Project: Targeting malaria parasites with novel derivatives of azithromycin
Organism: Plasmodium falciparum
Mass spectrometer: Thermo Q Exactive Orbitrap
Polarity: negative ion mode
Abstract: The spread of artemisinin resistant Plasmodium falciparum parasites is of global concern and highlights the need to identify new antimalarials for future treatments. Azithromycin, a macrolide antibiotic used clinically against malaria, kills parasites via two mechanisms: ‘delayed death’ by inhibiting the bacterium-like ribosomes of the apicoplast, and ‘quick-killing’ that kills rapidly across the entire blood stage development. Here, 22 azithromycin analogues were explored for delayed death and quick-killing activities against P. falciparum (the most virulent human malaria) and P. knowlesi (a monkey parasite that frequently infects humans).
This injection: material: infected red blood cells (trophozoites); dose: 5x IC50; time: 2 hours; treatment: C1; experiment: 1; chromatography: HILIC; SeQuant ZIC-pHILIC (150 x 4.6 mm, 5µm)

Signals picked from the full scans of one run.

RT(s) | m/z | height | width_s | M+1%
649 | 417.976 | 7.3e4 | 23 | -
649 | 316.045 | 6.5e4 | 7 | -
649 | 274.926 | 6.5e4 | 10 | -
649 | 508.836 | 8.8e4 | 8 | -
649 | 357.908 | 4.3e4 | 9 | -
649 | 154.037 | 3.9e4 | 25 | -
650 | 431.868 | 2.0e5 | 29 | -
650 | 402.872 | 2.0e5 | 40 | -
650 | 190.954 | 1.2e5 | 4 | -
650 | 141.982 | 1.1e5 | 8 | -
650 | 125.900 | 9.6e4 | 8 | -
650 | 124.002 | 8.8e4 | 9 | -
650 | 164.964 | 7.3e4 | 13 | -
650 | 864.729 | 7.2e4 | 15 | -
650 | 878.207 | 6.6e4 | 9 | -
651 | 401.370 | 2.2e5 | 124 | -
651 | 122.958 | 1.1e5 | 34 | -
652 | 186.972 | 1.5e5 | 81 | -
652 | 288.157 | 7.7e4 | 21 | -
652 | 474.314 | 6.8e4 | 14 | -
652 | 739.762 | 4.0e4 | 8 | -
653 | 336.898 | 2.9e5 | 59 | -
653 | 123.971 | 2.6e5 | 66 | -
653 | 860.047 | 1.0e5 | 8 | -
653 | 142.982 | 8.0e4 | 9 | -
654 | 707.769 | 1.7e5 | 7 | -
654 | 694.807 | 1.0e5 | 10 | -
654 | 206.970 | 8.3e4 | 71 | -
654 | 146.966 | 7.4e4 | 18 | -
654 | 666.780 | 5.0e4 | 10 | -
654 | 633.299 | 3.5e4 | 11 | -
655 | 983.670 | 1.8e5 | 7 | -
655 | 146.980 | 1.4e5 | 68 | -
655 | 221.082 | 1.1e5 | 10 | -
655 | 663.806 | 1.1e5 | 5 | -
655 | 580.315 | 9.1e4 | 7 | -
655 | 228.913 | 8.2e4 | 7 | -
655 | 648.118 | 6.4e4 | 4 | -
655 | 269.928 | 3.6e4 | 16 | -
656 | 188.911 | 2.3e5 | 5 | -
656 | 568.833 | 2.3e5 | 64 | -
656 | 122.953 | 1.6e5 | 5 | -
656 | 767.414 | 1.6e5 | 15 | -
656 | 228.894 | 1.6e5 | 5 | -
656 | 312.011 | 1.5e5 | 69 | -
656 | 789.405 | 1.5e5 | 7 | -
656 | 674.797 | 1.5e5 | 9 | -
656 | 610.824 | 1.1e5 | 12 | -
656 | 705.797 | 1.0e5 | 8 | -
656 | 273.925 | 9.9e4 | 5 | -
656 | 294.180 | 9.6e4 | 11 | -
656 | 184.940 | 8.8e4 | 7 | -
656 | 652.812 | 8.2e4 | 8 | -
656 | 758.778 | 7.9e4 | 5 | -
656 | 91.639 | 7.1e4 | 29 | -
656 | 294.870 | 7.0e4 | 20 | -
657 | 190.583 | 2.3e5 | 18 | -
657 | 188.973 | 1.9e5 | 7 | -
657 | 122.985 | 1.6e5 | 4 | -
657 | 228.908 | 1.3e5 | 70 | -
657 | 228.977 | 1.3e5 | 5 | -
657 | 666.280 | 1.2e5 | 3 | -
657 | 188.962 | 1.2e5 | 12 | -
657 | 442.863 | 1.2e5 | 15 | -
657 | 206.917 | 9.9e4 | 5 | -
657 | 661.448 | 9.0e4 | 8 | -
657 | 122.980 | 8.9e4 | 9 | -
657 | 206.988 | 8.6e4 | 6 | -
657 | 719.264 | 8.2e4 | 6 | 116
657 | 732.430 | 4.2e4 | 5 | -
657 | 723.456 | 4.0e4 | 6 | -
658 | 908.707 | 2.7e5 | 150 | -
658 | 426.137 | 2.0e5 | 21 | -
658 | 159.078 | 1.8e5 | 18 | -
658 | 348.888 | 1.6e5 | 27 | -
658 | 303.909 | 1.3e5 | 13 | -
658 | 699.479 | 9.0e4 | 13 | -
658 | 614.801 | 7.0e4 | 20 | -
658 | 853.752 | 6.3e4 | 9 | -
658 | 630.833 | 4.0e4 | 9 | -
658 | 290.933 | 3.7e4 | 18 | -
659 | 325.904 | 8.6e4 | 13 | -
659 | 730.786 | 8.1e4 | 6 | -
659 | 281.249 | 7.4e4 | 14 | -
659 | 495.842 | 6.7e4 | 7 | -
659 | 470.101 | 3.8e4 | 14 | -
660 | 844.725 | 2.3e5 | 119 | -
660 | 683.439 | 2.3e5 | 12 | -
660 | 590.815 | 2.0e5 | 67 | -
660 | 749.761 | 1.5e5 | 13 | -
660 | 448.119 | 1.3e5 | 12 | -
660 | 684.108 | 6.7e4 | 10 | -
661 | 314.919 | 1.4e5 | 32 | -
661 | 515.851 | 1.3e5 | 20 | -
661 | 441.864 | 1.2e5 | 59 | -
661 | 643.796 | 1.1e5 | 6 | -
661 | 716.789 | 9.6e4 | 16 | -
661 | 599.833 | 9.5e4 | 9 | -
661 | 738.113 | 8.1e4 | 18 | -
661 | 316.151 | 7.0e4 | 15 | -
661 | 966.010 | 6.7e4 | 10 | -
662 | 652.815 | 9.2e4 | 5 | -
663 | 313.918 | 2.4e5 | 52 | -
663 | 473.311 | 2.0e5 | 98 | -
663 | 686.279 | 8.8e4 | 7 | -
663 | 886.724 | 7.8e4 | 7 | -
663 | 822.753 | 7.2e4 | 7 | -
663 | 158.989 | 6.7e4 | 15 | -
663 | 221.155 | 3.4e4 | 9 | -
664 | 348.388 | 2.8e5 | 79 | -
664 | 507.836 | 1.6e5 | 40 | -
664 | 168.962 | 1.3e5 | 18 | -
664 | 732.093 | 1.2e5 | 32 | -
664 | 188.916 | 1.1e5 | 9 | -
664 | 272.019 | 9.4e4 | 11 | -
664 | 228.901 | 9.1e4 | 6 | -
664 | 747.787 | 7.8e4 | 7 | -
664 | 204.913 | 4.0e4 | 40 | -
665 | 495.293 | 8.4e4 | 10 | -
666 | 1014.671 | 2.9e5 | 148 | -
666 | 707.768 | 1.3e5 | 4 | -
666 | 813.734 | 1.0e5 | 10 | -
666 | 228.913 | 1.0e5 | 5 | -
666 | 557.293 | 3.4e4 | 16 | -
667 | 1142.615 | 9.6e4 | 8 | -
667 | 420.877 | 8.1e4 | 28 | -
667 | 316.045 | 3.7e4 | 14 | -
668 | 295.405 | 1.3e5 | 12 | -
668 | 780.759 | 1.3e5 | 19 | -
668 | 157.123 | 9.0e4 | 8 | -
668 | 171.066 | 7.9e4 | 20 | -
668 | 233.078 | 6.2e4 | 15 | -
668 | 256.927 | 6.1e4 | 14 | -
668 | 145.979 | 1.8e5 | 105 | -
668 | 473.859 | 1.6e5 | 10 | -
668 | 663.806 | 1.5e5 | 8 | -
668 | 758.776 | 1.1e5 | 11 | -
668 | 168.973 | 8.3e4 | 10 | -
668 | 630.831 | 7.7e4 | 8 | -
668 | 614.802 | 7.2e4 | 4 | -
668 | 792.245 | 7.0e4 | 9 | -
668 | 150.962 | 6.8e4 | 11 | -
668 | 906.735 | 3.5e4 | 9 | -
669 | 772.245 | 8.1e4 | 15 | -
669 | 557.841 | 7.4e4 | 6 | -
669 | 105.936 | 6.9e4 | 10 | -
669 | 842.759 | 5.9e4 | 10 | -
669 | 686.777 | 4.1e4 | 5 | -
670 | 189.088 | 1.3e5 | 21 | -
670 | 761.479 | 1.3e5 | 4 | -
670 | 155.021 | 4.0e4 | 8 | -
671 | 791.741 | 3.0e5 | 109 | -
671 | 296.908 | 1.8e5 | 55 | -
671 | 633.297 | 7.9e4 | 7 | -
671 | 825.225 | 7.9e4 | 5 | -
671 | 485.854 | 7.9e4 | 7 | -
671 | 944.021 | 6.4e4 | 11 | -
671 | 666.781 | 3.6e4 | 9 | -
672 | 833.745 | 1.0e5 | 12 | -
672 | 866.719 | 9.8e4 | 6 | -
672 | 190.955 | 9.1e4 | 3 | -
672 | 864.734 | 9.0e4 | 8 | -
672 | 219.098 | 8.1e4 | 16 | -
672 | 641.825 | 6.9e4 | 21 | -
673 | 462.869 | 2.8e5 | 77 | -
673 | 802.740 | 2.6e5 | 70 | -
673 | 769.772 | 9.0e4 | 10 | -
673 | 188.972 | 8.6e4 | 7 | -
673 | 878.210 | 6.3e4 | 8 | -
673 | 188.036 | 3.6e4 | 11 | -
673 | 112.986 | 3.5e4 | 33 | -
674 | 437.168 | 1.7e5 | 17 | -
674 | 1098.653 | 1.3e5 | 127 | -
674 | 886.725 | 1.2e5 | 10 | -
674 | 931.692 | 1.1e5 | 20 | -
674 | 100.997 | 1.1e5 | 6 | -
674 | 188.916 | 1.0e5 | 4 | -
674 | 730.784 | 9.0e4 | 4 | -
674 | 256.237 | 8.8e4 | 19 | -
674 | 122.960 | 8.3e4 | 10 | -
674 | 228.901 | 6.8e4 | 25 | -
674 | 504.859 | 6.7e4 | 10 | -
674 | 747.794 | 6.7e4 | 7 | -
674 | 459.150 | 3.5e4 | 9 | -
675 | 203.083 | 2.6e5 | 19 | -
675 | 185.971 | 2.6e5 | 91 | -
675 | 736.798 | 1.0e5 | 11 | -
675 | 524.870 | 8.0e4 | 8 | -
675 | 648.117 | 7.4e4 | 17 | -
677 | 621.815 | 1.6e5 | 18 | -
677 | 290.029 | 1.3e5 | 45 | -
677 | 143.108 | 8.6e4 | 32 | -
677 | 190.955 | 7.6e4 | 8 | -
677 | 228.894 | 6.9e4 | 10 | -
677 | 853.752 | 6.7e4 | 9 | -
677 | 612.847 | 3.6e4 | 8 | -
678 | 368.384 | 1.7e5 | 68 | -
678 | 225.065 | 1.3e5 | 10 | -
678 | 188.962 | 7.7e4 | 4 | -
679 | 754.081 | 1.6e5 | 6 | -
679 | 738.112 | 9.3e4 | 10 | -
679 | 157.025 | 8.7e4 | 14 | -
680 | 188.906 | 1.1e5 | 9 | -
680 | 122.951 | 1.0e5 | 12 | -
680 | 100.973 | 9.4e4 | 10 | -
680 | 719.263 | 8.6e4 | 16 | -
680 | 228.888 | 8.4e4 | 28 | -
680 | 279.099 | 7.2e4 | 16 | -
680 | 451.296 | 3.5e4 | 9 | -
681 | 939.704 | 5.5e4 | 15 | -
682 | 100.002 | 5.7e4 | 35 | -
683 | 453.335 | 1.3e5 | 150 | -
683 | 216.107 | 5.8e4 | 13 | -
683 | 185.102 | 3.5e4 | 11 | -
684 | 453.850 | 1.8e5 | 76 | -
684 | 245.114 | 1.2e5 | 15 | -
684 | 253.217 | 7.3e4 | 7 | -
684 | 313.040 | 7.1e4 | 15 | -
684 | 864.726 | 6.9e4 | 5 | -
684 | 207.075 | 6.2e4 | 11 | -
685 | 877.707 | 1.9e5 | 85 | -
685 | 707.769 | 1.2e5 | 18 | -
685 | 811.760 | 8.4e4 | 9 | -
685 | 167.058 | 7.7e4 | 20 | -
685 | 294.870 | 6.6e4 | 17 | -
685 | 688.138 | 6.4e4 | 9 | -
685 | 560.817 | 5.6e4 | 10 | -
685 | 441.891 | 4.7e4 | 17 | -
685 | 206.982 | 4.7e4 | 26 | -
685 | 206.913 | 4.2e4 | 14 | -
686 | 188.968 | 1.1e5 | 10 | -
686 | 855.726 | 9.3e4 | 9 | -
686 | 91.638 | 6.0e4 | 12 | -
686 | 163.964 | 5.6e4 | 6 | -
686 | 162.953 | 3.5e4 | 9 | -
687 | 601.806 | 1.2e5 | 114 | -
687 | 686.279 | 8.6e4 | 24 | -
687 | 251.065 | 8.5e4 | 19 | -
687 | 666.781 | 7.8e4 | 5 | -
687 | 190.955 | 7.7e4 | 7 | -
687 | 124.002 | 6.0e4 | 11 | -
687 | 154.037 | 6.0e4 | 11 | -
687 | 514.214 | 5.7e4 | 14 | -
687 | 227.202 | 3.5e4 | 37 | -
688 | 354.128 | 1.1e5 | 18 | -
688 | 749.761 | 1.0e5 | 23 | -
688 | 122.958 | 9.8e4 | 31 | -
688 | 122.983 | 9.7e4 | 16 | -
688 | 228.970 | 9.2e4 | 10 | -
688 | 747.788 | 8.0e4 | 6 | -
688 | 269.076 | 7.2e4 | 18 | -
688 | 228.913 | 6.3e4 | 13 | -
688 | 897.706 | 1.8e5 | 121 | -
688 | 754.083 | 1.4e5 | 11 | -
688 | 732.093 | 1.2e5 | 12 | -
688 | 966.013 | 9.8e4 | 11 | -
688 | 739.262 | 6.7e4 | 10 | -
689 | 165.570 | 9.1e4 | 14 | -
689 | 142.982 | 7.2e4 | 30 | -
690 | 513.210 | 2.4e5 | 16 | -
690 | 873.378 | 9.7e4 | 24 | -
691 | 696.776 | 1.8e5 | 16 | -
691 | 906.731 | 8.1e4 | 7 | -
691 | 548.825 | 5.6e4 | 11 | -
691 | 190.955 | 5.4e4 | 5 | -
691 | 247.068 | 5.4e4 | 22 | -
692 | 705.798 | 1.1e5 | 14 | -
692 | 633.298 | 7.9e4 | 6 | -
692 | 1001.332 | 7.9e4 | 15 | -
692 | 333.150 | 7.7e4 | 15 | -
692 | 789.782 | 6.3e4 | 7 | -
692 | 1037.155 | 5.4e4 | 7 | -
692 | 772.745 | 5.4e4 | 11 | -
693 | 325.904 | 7.3e4 | 8 | -
693 | 826.729 | 6.9e4 | 20 | -
693 | 727.779 | 6.2e4 | 15 | -
693 | 515.288 | 4.5e4 | 9 | -
694 | 758.775 | 1.1e5 | 6 | -
694 | 694.806 | 1.1e5 | 7 | -
694 | 1003.670 | 1.0e5 | 23 | -
694 | 284.268 | 6.9e4 | 18 | -
694 | 376.110 | 5.1e4 | 8 | -
695 | 633.798 | 5.1e4 | 12 | -
695 | 184.985 | 5.0e4 | 34 | -
696 | 206.047 | 1.8e5 | 111 | -
696 | 666.281 | 1.0e5 | 8 | -
696 | 992.688 | 7.0e4 | 18 | -
696 | 163.964 | 6.2e4 | 6 | -
696 | 115.076 | 5.3e4 | 15 | -
697 | 294.180 | 7.3e4 | 7 | -
697 | 939.702 | 7.0e4 | 9 | -
697 | 190.955 | 6.2e4 | 15 | -
697 | 652.790 | 6.0e4 | 8 | -
697 | 164.964 | 4.8e4 | 28 | -
698 | 780.758 | 1.3e5 | 5 | -
698 | 613.298 | 9.0e4 | 10 | -
698 | 122.958 | 7.5e4 | 11 | -
698 | 746.754 | 7.3e4 | 7 | -
699 | 1056.654 | 5.8e4 | 21 | -
700 | 661.452 | 6.3e4 | 14 | -
700 | 702.791 | 5.4e4 | 11 | -
701 | 732.093 | 1.4e5 | 17 | -
701 | 495.841 | 8.5e4 | 14 | -
702 | 866.718 | 1.0e5 | 10 | -
702 | 800.771 | 9.0e4 | 27 | -
702 | 758.775 | 8.3e4 | 20 | -
702 | 738.112 | 6.4e4 | 15 | -
702 | 548.826 | 4.6e4 | 7 | -
703 | 444.210 | 1.0e5 | 12 | -
703 | 259.130 | 6.8e4 | 15 | -
704 | 860.046 | 9.7e4 | 36 | -
704 | 122.954 | 7.2e4 | 10 | -
704 | 100.998 | 6.9e4 | 24 | -
704 | 184.998 | 3.6e4 | 6 | -
704 | 356.001 | 3.4e4 | 10 | -
705 | 864.735 | 9.6e4 | 12 | -
705 | 630.833 | 8.4e4 | 7 | -
705 | 485.854 | 5.8e4 | 5 | -
705 | 716.129 | 5.6e4 | 8 | -
706 | 724.773 | 7.3e4 | 29 | -
706 | 972.683 | 5.5e4 | 5 | -
706 | 725.806 | 4.3e4 | 6 | -
706 | 1116.636 | 3.8e4 | 11 | -
707 | 944.020 | 7.1e4 | 16 | -
707 | 580.314 | 6.7e4 | 12 | -
707 | 91.639 | 6.4e4 | 26 | -
708 | 599.832 | 6.8e4 | 9 | -
709 | 557.842 | 8.5e4 | 12 | -
709 | 732.428 | 6.2e4 | 17 | -
709 | 175.072 | 2.3e5 | 25 | -
709 | 122.950 | 6.9e4 | 12 | -
709 | 772.244 | 6.1e4 | 14 | -
709 | 1037.154 | 4.8e4 | 7 | -
709 | 144.954 | 3.4e4 | 8 | -
710 | 838.058 | 1.3e5 | 5 | -
710 | 168.050 | 6.9e4 | 116 | -
710 | 122.984 | 6.5e4 | 17 | -
710 | 939.702 | 5.7e4 | 32 | -
710 | 875.734 | 5.5e4 | 10 | -
710 | 762.481 | 4.4e4 | 5 | -
711 | 654.788 | 2.4e5 | 119 | -
711 | 845.228 | 5.4e4 | 9 | -
711 | 158.989 | 4.9e4 | 21 | -
711 | 157.051 | 4.4e4 | 4 | -
712 | 833.744 | 1.2e5 | 10 | -
712 | 872.070 | 4.1e4 | 18 | -
713 | 537.833 | 1.1e5 | 24 | -
713 | 296.797 | 9.6e4 | 10 | -
713 | 128.072 | 9.2e4 | 13 | -
713 | 736.797 | 9.2e4 | 32 | -
713 | 817.398 | 5.1e4 | 11 | -
713 | 316.045 | 3.9e4 | 22 | -
714 | 892.407 | 1.1e5 | 12 | 41
714 | 122.958 | 6.8e4 | 6 | -
714 | 746.753 | 6.2e4 | 9 | -
714 | 931.190 | 5.4e4 | 8 | -
714 | 928.714 | 4.6e4 | 21 | -
714 | 199.171 | 4.1e4 | 8 | -
715 | 614.801 | 5.4e4 | 6 | -
715 | 91.639 | 5.1e4 | 5 | -
715 | 633.297 | 4.9e4 | 8 | -
716 | 445.700 | 1.5e5 | 8 | 33
716 | 258.182 | 1.2e5 | 30 | -
716 | 295.405 | 8.6e4 | 5 | -
716 | 297.132 | 7.1e4 | 4 | -
716 | 560.316 | 7.1e4 | 13 | -
716 | 898.209 | 5.7e4 | 7 | -
716 | 842.763 | 5.0e4 | 14 | -
716 | 182.010 | 4.7e4 | 6 | -
717 | 188.972 | 6.3e4 | 8 | -
717 | 904.762 | 5.8e4 | 8 | -
717 | 228.894 | 4.6e4 | 10 | -
717 | 914.385 | 4.5e4 | 9 | -
718 | 769.771 | 1.1e5 | 6 | -
718 | 661.450 | 4.3e4 | 14 | -
718 | 580.814 | 4.1e4 | 21 | -
719 | 979.340 | 5.2e4 | 17 | -
719 | 91.639 | 5.1e4 | 4 | -
719 | 655.289 | 4.9e4 | 21 | -
719 | 228.975 | 3.5e4 | 8 | -
720 | 739.261 | 6.3e4 | 31 | -
720 | 188.911 | 5.7e4 | 7 | -
721 | 247.081 | 6.5e4 | 9 | -
721 | 122.955 | 3.4e4 | 13 | -
722 | 950.688 | 1.3e5 | 23 | -
722 | 143.108 | 6.1e4 | 24 | -
722 | 172.024 | 5.8e4 | 13 | -
722 | 686.779 | 4.2e4 | 6 | -
723 | 211.084 | 2.8e5 | 25 | 7
723 | 1036.654 | 2.8e5 | 124 | -
723 | 150.042 | 2.0e5 | 16 | -
723 | 526.834 | 1.8e5 | 137 | -
723 | 643.796 | 9.5e4 | 22 | -
723 | 767.414 | 8.7e4 | 22 | -
723 | 855.726 | 8.3e4 | 41 | -
723 | 233.066 | 8.2e4 | 20 | -
723 | 984.171 | 7.1e4 | 6 | -
723 | 895.366 | 6.2e4 | 25 | -
723 | 714.814 | 6.1e4 | 10 | -
723 | 91.639 | 5.7e4 | 7 | -
